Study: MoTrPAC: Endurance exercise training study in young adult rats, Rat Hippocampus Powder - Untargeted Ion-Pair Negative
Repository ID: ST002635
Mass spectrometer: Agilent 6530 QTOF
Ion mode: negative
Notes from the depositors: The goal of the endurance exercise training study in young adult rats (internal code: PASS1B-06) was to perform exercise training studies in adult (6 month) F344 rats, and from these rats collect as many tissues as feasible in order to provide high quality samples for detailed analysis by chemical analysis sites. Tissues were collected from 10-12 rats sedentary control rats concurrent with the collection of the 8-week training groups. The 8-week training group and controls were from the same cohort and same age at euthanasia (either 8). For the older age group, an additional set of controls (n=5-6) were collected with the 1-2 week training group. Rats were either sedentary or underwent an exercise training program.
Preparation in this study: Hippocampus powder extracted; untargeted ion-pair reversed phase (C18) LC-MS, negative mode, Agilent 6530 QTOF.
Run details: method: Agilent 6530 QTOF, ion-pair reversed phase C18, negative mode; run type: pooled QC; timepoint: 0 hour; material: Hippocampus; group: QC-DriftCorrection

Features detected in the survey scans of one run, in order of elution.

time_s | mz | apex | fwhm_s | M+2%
846 | 993.033 | 1.1e3 | 9 | -
846 | 869.055 | 1.0e3 | 5 | -
846 | 1015.040 | 9.6e2 | 5 | -
847 | 656.831 | 3.1e3 | 38 | -
847 | 389.309 | 2.5e3 | 18 | -
847 | 391.290 | 2.1e3 | 25 | -
847 | 1183.066 | 1.8e3 | 11 | -
847 | 1147.050 | 1.8e3 | 20 | 94
847 | 1139.051 | 1.8e3 | 18 | 88
847 | 1137.063 | 1.7e3 | 4 | -
847 | 1161.063 | 1.6e3 | 12 | -
847 | 1037.047 | 1.5e3 | 11 | -
847 | 494.297 | 1.4e3 | 11 | -
847 | 1036.059 | 1.3e3 | 10 | -
847 | 1061.046 | 1.3e3 | 15 | -
847 | 1051.043 | 1.3e3 | 11 | -
847 | 1034.050 | 1.2e3 | 13 | -
847 | 1076.068 | 1.1e3 | 14 | -
847 | 1013.036 | 1.1e3 | 14 | -
848 | 1123.024 | 2.4e3 | 12 | -
848 | 572.312 | 2.2e3 | 16 | -
848 | 1179.054 | 2.2e3 | 13 | -
848 | 1167.059 | 1.9e3 | 16 | 85
848 | 1077.037 | 1.8e3 | 8 | -
848 | 1175.055 | 1.7e3 | 16 | -
848 | 1151.056 | 1.7e3 | 18 | -
848 | 1055.049 | 1.7e3 | 7 | -
848 | 1157.050 | 1.6e3 | 21 | -
848 | 1124.056 | 1.4e3 | 12 | -
848 | 1121.046 | 1.4e3 | 18 | -
848 | 1009.039 | 1.4e3 | 7 | -
848 | 1110.063 | 1.3e3 | 10 | -
848 | 1128.062 | 1.3e3 | 12 | -
848 | 1100.064 | 1.2e3 | 11 | -
848 | 1112.067 | 1.2e3 | 12 | -
848 | 1022.056 | 1.1e3 | 5 | -
848 | 966.047 | 1.1e3 | 9 | -
848 | 973.035 | 1.1e3 | 16 | -
848 | 1001.037 | 1.1e3 | 20 | -
848 | 997.034 | 1.0e3 | 14 | -
848 | 896.989 | 9.5e2 | 6 | -
849 | 471.264 | 3.8e3 | 19 | -
849 | 1166.696 | 3.2e3 | 25 | -
849 | 484.278 | 2.3e3 | 18 | -
849 | 1171.058 | 1.8e3 | 18 | -
849 | 1163.057 | 1.8e3 | 15 | -
849 | 1040.045 | 1.7e3 | 16 | -
849 | 985.024 | 1.6e3 | 16 | -
849 | 1125.054 | 1.6e3 | 19 | -
849 | 1130.066 | 1.6e3 | 7 | -
849 | 1087.046 | 1.6e3 | 7 | -
849 | 1052.065 | 1.6e3 | 7 | -
849 | 1079.050 | 1.5e3 | 16 | -
849 | 1159.050 | 1.5e3 | 21 | -
849 | 1030.060 | 1.4e3 | 14 | -
849 | 1027.043 | 1.1e3 | 12 | -
849 | 1053.034 | 1.1e3 | 8 | -
849 | 967.036 | 1.0e3 | 10 | -
849 | 927.038 | 1.0e3 | 18 | -
849 | 1066.057 | 1.0e3 | 13 | -
849 | 1008.047 | 1.0e3 | 19 | -
849 | 1050.053 | 9.4e2 | 7 | -
850 | 1014.036 | 1.2e3 | 9 | -
851 | 1092.065 | 1.5e3 | 9 | -
851 | 1134.082 | 1.4e3 | 17 | -
851 | 1142.068 | 1.4e3 | 21 | -
851 | 1104.063 | 1.3e3 | 16 | -
851 | 972.041 | 1.1e3 | 6 | -
852 | 1158.023 | 1.9e3 | 25 | -
852 | 1129.015 | 1.9e3 | 24 | -
852 | 1111.012 | 1.8e3 | 25 | -
852 | 1177.019 | 1.8e3 | 16 | -
852 | 1057.004 | 1.7e3 | 21 | -
852 | 1117.011 | 1.6e3 | 5 | -
852 | 868.029 | 1.6e3 | 10 | -
852 | 1041.002 | 1.3e3 | 8 | -
852 | 143.987 | 1.1e3 | 10 | -
852 | 471.987 | 1.1e3 | 9 | -
852 | 900.989 | 1.0e3 | 8 | -
853 | 741.783 | 4.0e3 | 10 | -
853 | 656.807 | 2.9e3 | 10 | -
853 | 1137.008 | 2.2e3 | 20 | -
853 | 1155.017 | 2.1e3 | 21 | -
853 | 1153.012 | 1.9e3 | 19 | -
853 | 1126.027 | 1.5e3 | 10 | -
853 | 954.020 | 1.3e3 | 5 | -
853 | 1024.998 | 1.3e3 | 18 | -
853 | 740.373 | 1.3e3 | 6 | -
853 | 1110.034 | 1.3e3 | 5 | -
853 | 956.005 | 1.2e3 | 4 | -
853 | 1009.000 | 1.2e3 | 8 | -
853 | 632.254 | 1.1e3 | 6 | -
853 | 937.013 | 1.0e3 | 8 | -
854 | 996.705 | 4.2e3 | 10 | -
854 | 824.345 | 2.0e3 | 6 | -
854 | 1092.019 | 2.0e3 | 22 | -
854 | 717.387 | 1.9e3 | 7 | -
854 | 391.275 | 1.9e3 | 10 | -
854 | 1191.020 | 1.8e3 | 17 | -
854 | 1081.009 | 1.8e3 | 15 | -
854 | 327.186 | 1.8e3 | 14 | -
854 | 1181.008 | 1.8e3 | 12 | -
854 | 1072.999 | 1.7e3 | 7 | -
854 | 415.339 | 1.7e3 | 6 | -
854 | 1090.999 | 1.7e3 | 9 | -
854 | 486.858 | 1.7e3 | 10 | -
855 | 980.989 | 3.4e3 | 10 | -
855 | 484.260 | 3.4e3 | 10 | -
855 | 1185.011 | 2.1e3 | 22 | -
855 | 1141.014 | 2.0e3 | 25 | -
855 | 1100.011 | 1.9e3 | 7 | -
855 | 1108.008 | 1.9e3 | 6 | -
855 | 640.379 | 1.8e3 | 6 | -
855 | 1066.007 | 1.8e3 | 10 | -
855 | 1159.008 | 1.8e3 | 8 | -
855 | 1125.005 | 1.8e3 | 20 | -
855 | 1097.007 | 1.7e3 | 25 | 101
855 | 1102.998 | 1.7e3 | 7 | -
855 | 1169.017 | 1.7e3 | 17 | -
855 | 1197.009 | 1.6e3 | 15 | -
855 | 1043.003 | 1.6e3 | 25 | -
855 | 1090.015 | 1.5e3 | 8 | -
855 | 434.272 | 1.5e3 | 6 | -
855 | 132.921 | 1.4e3 | 36 | -
855 | 1077.009 | 1.4e3 | 12 | -
855 | 1071.011 | 1.4e3 | 16 | -
855 | 984.985 | 1.4e3 | 11 | -
855 | 1180.027 | 1.4e3 | 8 | -
855 | 1032.998 | 1.4e3 | 10 | -
855 | 1064.014 | 1.3e3 | 10 | -
855 | 970.008 | 1.3e3 | 18 | -
855 | 899.003 | 1.1e3 | 7 | -
855 | 1013.008 | 1.1e3 | 20 | -
855 | 918.985 | 9.7e2 | 7 | -
856 | 1166.068 | 1.9e3 | 16 | -
856 | 1069.027 | 1.5e3 | 6 | -
856 | 933.031 | 1.0e3 | 18 | -
857 | 1121.017 | 1.9e3 | 19 | -
857 | 947.021 | 1.0e3 | 9 | -
858 | 911.730 | 4.2e3 | 10 | -
858 | 572.289 | 4.1e3 | 9 | -
858 | 983.964 | 3.7e3 | 7 | -
858 | 467.272 | 3.4e3 | 21 | -
858 | 1132.024 | 2.1e3 | 17 | -
858 | 468.266 | 2.0e3 | 6 | -
858 | 494.268 | 1.9e3 | 7 | -
858 | 1168.013 | 1.8e3 | 7 | -
858 | 1148.018 | 1.8e3 | 7 | -
858 | 1116.014 | 1.8e3 | 9 | -
858 | 316.911 | 1.8e3 | 10 | -
858 | 1165.013 | 1.8e3 | 21 | -
858 | 1100.996 | 1.8e3 | 6 | -
858 | 1085.010 | 1.7e3 | 10 | -
858 | 1179.016 | 1.7e3 | 25 | -
858 | 1162.011 | 1.6e3 | 7 | -
858 | 1078.012 | 1.6e3 | 7 | -
858 | 1087.002 | 1.5e3 | 7 | -
858 | 1138.017 | 1.5e3 | 9 | -
858 | 1006.007 | 1.5e3 | 9 | -
858 | 972.010 | 1.5e3 | 17 | -
858 | 1042.014 | 1.4e3 | 17 | -
858 | 231.936 | 1.4e3 | 10 | -
858 | 1004.007 | 1.4e3 | 18 | -
858 | 558.275 | 1.3e3 | 8 | -
858 | 407.250 | 1.3e3 | 10 | -
858 | 974.006 | 1.1e3 | 9 | -
858 | 1002.018 | 1.1e3 | 16 | -
858 | 972.994 | 1.1e3 | 7 | -
858 | 963.001 | 1.0e3 | 17 | -
859 | 1198.022 | 1.8e3 | 8 | -
859 | 1124.013 | 1.6e3 | 10 | -
859 | 1112.026 | 1.6e3 | 16 | -
859 | 1082.015 | 1.6e3 | 20 | -
859 | 1019.000 | 1.6e3 | 14 | -
859 | 1030.998 | 1.4e3 | 9 | -
860 | 130.942 | 2.9e3 | 32 | -
860 | 1130.025 | 2.3e3 | 24 | -
860 | 1094.023 | 2.1e3 | 21 | -
860 | 1084.021 | 1.8e3 | 24 | -
860 | 1154.025 | 1.8e3 | 14 | -
860 | 1016.013 | 1.7e3 | 21 | -
860 | 1115.008 | 1.5e3 | 13 | -
860 | 1172.045 | 1.5e3 | 6 | -
860 | 469.015 | 1.4e3 | 25 | -
860 | 1011.007 | 1.3e3 | 26 | -
860 | 1063.005 | 1.2e3 | 17 | -
860 | 922.009 | 1.1e3 | 14 | -
860 | 546.250 | 1.0e3 | 12 | -
861 | 859.971 | 4.4e3 | 7 | -
861 | 432.118 | 4.2e3 | 4 | -
861 | 978.147 | 4.1e3 | 5 | -
861 | 429.142 | 3.8e3 | 5 | -
861 | 673.402 | 2.7e3 | 5 | -
861 | 598.296 | 2.4e3 | 5 | -
861 | 1162.032 | 1.9e3 | 16 | -
861 | 1167.015 | 1.9e3 | 21 | -
861 | 1056.012 | 1.7e3 | 9 | -
861 | 1070.047 | 1.6e3 | 7 | -
861 | 1026.019 | 1.6e3 | 7 | -
861 | 1181.034 | 1.5e3 | 24 | -
